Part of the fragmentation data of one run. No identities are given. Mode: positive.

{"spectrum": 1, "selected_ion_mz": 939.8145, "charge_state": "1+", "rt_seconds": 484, "Mz": [86.097, 90.092, 91.927, 91.934, 125.000, 134.904, 184.073, 261.328, 384.274, 610.190, 624.224], "I": [35, 4, 10, 25, 6, 4, 100, 6, 6, 6, 5]}

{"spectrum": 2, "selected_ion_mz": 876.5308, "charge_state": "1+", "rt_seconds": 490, "Mz": [86.097, 91.930, 125.000, 184.074, 185.077, 876.530], "I": [16, 6, 8, 100, 5, 12]}

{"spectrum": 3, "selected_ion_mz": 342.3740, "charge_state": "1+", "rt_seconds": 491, "Mz": [58.066, 301.142, 302.144, 342.373], "I": [18, 100, 21, 34]}

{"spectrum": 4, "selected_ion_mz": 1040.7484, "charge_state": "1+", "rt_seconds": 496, "Mz": [86.097, 91.930, 125.000, 184.074, 227.201, 228.204, 255.232, 382.716, 446.792, 466.115, 594.248, 815.957, 1040.737], "I": [18, 6, 10, 58, 100, 7, 90, 5, 5, 5, 5, 5, 41]}

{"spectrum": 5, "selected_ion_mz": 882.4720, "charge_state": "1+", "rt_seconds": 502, "Mz": [86.097, 91.933, 125.000, 184.074, 185.077], "I": [18, 12, 15, 100, 4]}

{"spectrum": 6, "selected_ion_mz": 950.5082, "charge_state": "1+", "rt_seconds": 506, "Mz": [86.097, 91.929, 125.000, 184.074, 950.503], "I": [32, 6, 14, 100, 24]}

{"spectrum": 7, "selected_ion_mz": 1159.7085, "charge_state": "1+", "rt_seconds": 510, "Mz": [86.097, 91.930, 125.001, 128.849, 128.860, 128.962, 128.971, 132.905, 136.854, 184.074, 219.174, 259.171, 260.173, 301.181, 369.207, 575.335, 601.032, 603.349, 647.361, 881.523, 964.545, 1159.707], "I": [8, 9, 2, 2, 4, 1, 2, 1, 1, 17, 11, 1, 1, 1, 2, 2, 1, 1, 1, 5, 1, 100]}

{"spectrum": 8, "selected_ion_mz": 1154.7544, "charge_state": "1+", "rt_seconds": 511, "Mz": [184.074, 203.107, 219.175, 259.170, 260.173], "I": [9, 19, 5, 100, 11]}

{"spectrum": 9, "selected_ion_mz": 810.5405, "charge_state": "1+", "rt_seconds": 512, "Mz": [60.082, 86.097, 91.931, 125.000, 184.074, 810.539], "I": [4, 20, 5, 10, 100, 8]}

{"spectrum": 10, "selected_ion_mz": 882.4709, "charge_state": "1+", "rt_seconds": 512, "Mz": [86.097, 125.000, 184.074, 185.078, 882.475], "I": [20, 11, 100, 6, 7]}

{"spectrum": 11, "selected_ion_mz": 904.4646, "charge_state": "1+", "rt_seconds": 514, "Mz": [86.097, 125.000, 146.982, 184.074, 185.077, 611.465, 845.382], "I": [37, 8, 14, 100, 4, 13, 4]}

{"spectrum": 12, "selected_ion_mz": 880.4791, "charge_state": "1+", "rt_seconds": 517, "Mz": [86.097, 91.928, 91.935, 125.001, 184.074, 880.475], "I": [22, 8, 5, 9, 100, 10]}

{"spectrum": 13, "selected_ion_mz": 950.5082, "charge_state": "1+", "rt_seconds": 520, "Mz": [86.097, 125.000, 184.074, 185.078, 950.503], "I": [30, 14, 100, 4, 21]}

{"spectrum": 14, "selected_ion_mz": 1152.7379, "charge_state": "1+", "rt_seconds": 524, "Mz": [163.040, 184.074, 203.107, 219.102, 219.174, 259.170, 260.173, 1152.738], "I": [36, 8, 14, 61, 15, 100, 12, 14]}

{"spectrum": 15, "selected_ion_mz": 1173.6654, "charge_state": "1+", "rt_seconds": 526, "Mz": [91.928, 91.934, 138.031, 172.119, 184.074, 387.466, 677.826, 800.889, 1173.666], "I": [7, 4, 2, 3, 12, 3, 3, 3, 100]}

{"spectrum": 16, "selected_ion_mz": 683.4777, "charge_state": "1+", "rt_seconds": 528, "Mz": [59.061, 73.048, 91.058, 91.931, 149.045, 167.056, 225.043, 239.095, 285.011, 299.062, 355.070, 359.030, 429.090], "I": [100, 16, 29, 9, 4, 10, 11, 8, 6, 8, 10, 21, 24]}

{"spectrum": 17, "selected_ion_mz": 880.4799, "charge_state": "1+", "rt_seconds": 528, "Mz": [86.097, 125.000, 184.074, 880.472], "I": [16, 12, 100, 10]}

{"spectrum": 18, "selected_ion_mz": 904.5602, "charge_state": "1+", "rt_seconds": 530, "Mz": [86.097, 91.931, 184.074, 904.556], "I": [23, 16, 100, 11]}

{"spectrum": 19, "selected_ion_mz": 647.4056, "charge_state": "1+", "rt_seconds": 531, "Mz": [59.061, 108.101, 142.159, 184.073, 251.795, 282.866, 330.895, 524.792, 647.405], "I": [7, 6, 6, 10, 7, 6, 6, 6, 100]}

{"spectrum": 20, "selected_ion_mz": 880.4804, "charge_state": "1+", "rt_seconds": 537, "Mz": [86.097, 91.928, 125.000, 184.074, 880.480], "I": [12, 6, 11, 100, 10]}

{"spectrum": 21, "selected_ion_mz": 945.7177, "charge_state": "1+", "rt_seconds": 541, "Mz": [91.929, 184.074, 469.331, 470.333, 499.377], "I": [18, 32, 100, 17, 17]}

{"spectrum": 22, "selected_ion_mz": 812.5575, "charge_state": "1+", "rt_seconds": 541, "Mz": [86.097, 125.000, 184.074, 812.563], "I": [18, 10, 100, 4]}

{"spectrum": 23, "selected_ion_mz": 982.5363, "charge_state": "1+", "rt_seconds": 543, "Mz": [86.097, 125.000, 184.074, 982.531], "I": [23, 12, 100, 13]}

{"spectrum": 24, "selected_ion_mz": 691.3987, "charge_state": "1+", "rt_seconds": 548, "Mz": [59.061, 91.927, 91.933, 184.074, 327.056, 413.266, 435.327, 450.294, 564.197, 691.397], "I": [7, 13, 38, 9, 8, 7, 6, 6, 6, 100]}

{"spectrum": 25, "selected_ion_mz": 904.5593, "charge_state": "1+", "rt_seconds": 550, "Mz": [86.097, 91.933, 125.000, 184.074, 904.556], "I": [20, 7, 16, 100, 13]}

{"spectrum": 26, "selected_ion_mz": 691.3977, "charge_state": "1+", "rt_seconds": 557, "Mz": [56.972, 59.061, 91.928, 91.934, 100.882, 184.075, 413.266, 501.064, 563.725, 604.404, 691.398], "I": [4, 10, 22, 19, 5, 8, 6, 7, 7, 6, 100]}

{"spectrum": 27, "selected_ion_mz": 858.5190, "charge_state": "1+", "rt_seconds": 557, "Mz": [60.082, 86.097, 91.929, 125.000, 184.074, 198.090, 413.268, 858.511], "I": [4, 29, 16, 12, 100, 11, 8, 14]}

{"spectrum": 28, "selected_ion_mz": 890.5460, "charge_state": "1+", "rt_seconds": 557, "Mz": [86.097, 91.933, 125.000, 184.074, 890.536], "I": [18, 7, 8, 100, 11]}

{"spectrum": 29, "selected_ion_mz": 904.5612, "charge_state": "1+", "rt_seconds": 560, "Mz": [86.097, 125.000, 184.074, 904.563], "I": [18, 12, 100, 14]}

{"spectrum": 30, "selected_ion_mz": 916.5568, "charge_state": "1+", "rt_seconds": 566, "Mz": [86.097, 125.000, 184.074, 469.329, 470.334], "I": [18, 9, 100, 38, 15]}

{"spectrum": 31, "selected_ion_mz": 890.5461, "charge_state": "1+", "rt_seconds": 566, "Mz": [86.097, 91.933, 125.000, 184.074, 890.547], "I": [21, 6, 10, 100, 13]}

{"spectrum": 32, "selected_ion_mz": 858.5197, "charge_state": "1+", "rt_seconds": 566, "Mz": [86.097, 125.000, 184.074, 198.090, 413.266, 469.328, 858.517], "I": [26, 10, 100, 7, 10, 7, 17]}

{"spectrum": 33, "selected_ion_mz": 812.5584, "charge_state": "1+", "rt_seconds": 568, "Mz": [86.097, 125.000, 184.074, 812.559], "I": [17, 10, 100, 11]}

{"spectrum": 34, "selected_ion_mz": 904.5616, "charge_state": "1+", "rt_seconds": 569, "Mz": [86.097, 125.000, 184.074, 904.563], "I": [20, 10, 100, 13]}

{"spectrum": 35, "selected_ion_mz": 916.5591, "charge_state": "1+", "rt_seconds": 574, "Mz": [86.097, 91.929, 125.000, 184.074, 469.329, 470.334, 916.561], "I": [22, 8, 9, 100, 24, 10, 12]}

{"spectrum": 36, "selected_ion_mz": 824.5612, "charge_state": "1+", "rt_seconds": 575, "Mz": [86.097, 91.929, 125.000, 184.074], "I": [22, 11, 8, 100]}

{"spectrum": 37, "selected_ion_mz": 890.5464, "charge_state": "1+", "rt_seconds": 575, "Mz": [86.097, 125.000, 184.074, 890.547], "I": [21, 13, 100, 12]}

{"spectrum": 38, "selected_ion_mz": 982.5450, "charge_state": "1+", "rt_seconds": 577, "Mz": [86.097, 125.000, 184.074, 982.538], "I": [20, 17, 100, 12]}

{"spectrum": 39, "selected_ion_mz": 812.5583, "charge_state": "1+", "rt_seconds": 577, "Mz": [86.097, 125.000, 184.074, 812.558], "I": [18, 10, 100, 8]}

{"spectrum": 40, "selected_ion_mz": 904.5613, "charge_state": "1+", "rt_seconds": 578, "Mz": [86.097, 91.931, 125.000, 184.074, 904.566], "I": [21, 7, 10, 100, 12]}

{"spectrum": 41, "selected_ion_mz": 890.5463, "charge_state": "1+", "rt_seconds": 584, "Mz": [86.097, 125.000, 184.074, 890.546], "I": [21, 12, 100, 12]}

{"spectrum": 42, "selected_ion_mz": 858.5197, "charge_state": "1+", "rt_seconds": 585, "Mz": [86.097, 91.929, 125.000, 184.074, 198.090, 469.329, 858.513], "I": [27, 4, 11, 100, 6, 6, 13]}

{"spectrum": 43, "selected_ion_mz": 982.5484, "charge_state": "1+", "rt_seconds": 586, "Mz": [86.097, 125.000, 184.074, 982.553], "I": [23, 14, 100, 17]}

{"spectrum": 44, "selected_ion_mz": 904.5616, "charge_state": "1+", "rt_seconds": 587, "Mz": [86.097, 91.930, 125.000, 184.074, 904.561], "I": [19, 7, 11, 100, 15]}

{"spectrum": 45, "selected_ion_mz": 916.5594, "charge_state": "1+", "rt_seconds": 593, "Mz": [86.097, 91.928, 91.934, 125.000, 184.074, 469.329, 470.334, 916.553], "I": [21, 11, 11, 16, 100, 50, 18, 5]}

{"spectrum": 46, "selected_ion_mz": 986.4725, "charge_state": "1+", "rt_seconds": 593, "Mz": [86.097, 91.932, 125.000, 184.074, 185.077], "I": [21, 11, 15, 100, 6]}

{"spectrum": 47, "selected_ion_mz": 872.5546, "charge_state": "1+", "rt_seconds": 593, "Mz": [86.097, 91.933, 125.000, 184.074], "I": [24, 14, 9, 100]}

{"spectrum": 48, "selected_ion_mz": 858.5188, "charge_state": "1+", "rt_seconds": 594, "Mz": [86.097, 91.931, 125.000, 184.074, 198.090, 413.266, 469.327, 858.519], "I": [24, 6, 10, 100, 9, 6, 6, 17]}

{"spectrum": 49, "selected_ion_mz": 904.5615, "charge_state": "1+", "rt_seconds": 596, "Mz": [86.097, 91.932, 125.000, 184.074, 904.565], "I": [19, 7, 11, 100, 15]}

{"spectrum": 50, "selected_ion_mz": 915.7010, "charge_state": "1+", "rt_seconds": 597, "Mz": [86.097, 91.932, 125.000, 184.074, 469.318, 469.375, 470.323], "I": [14, 5, 7, 65, 100, 26, 22]}

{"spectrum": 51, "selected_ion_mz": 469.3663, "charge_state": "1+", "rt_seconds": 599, "Mz": [57.071, 59.061, 71.086, 72.941, 74.075, 91.928, 91.934, 101.060, 111.044, 129.055, 236.197, 242.992, 266.179, 329.173, 469.365], "I": [1, 1, 2, 1, 1, 2, 1, 1, 1, 1, 1, 1, 1, 1, 100]}

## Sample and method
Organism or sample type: Homo sapiens
MS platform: Q-Exactive
Preparation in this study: Plasma lipid extraction; untargeted LC-MS lipidomics on Q-Exactive in positive ion mode.
Clinical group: normal control
Material: plasma
Method: positive mode LC-MS, Q-Exactive
Dataset: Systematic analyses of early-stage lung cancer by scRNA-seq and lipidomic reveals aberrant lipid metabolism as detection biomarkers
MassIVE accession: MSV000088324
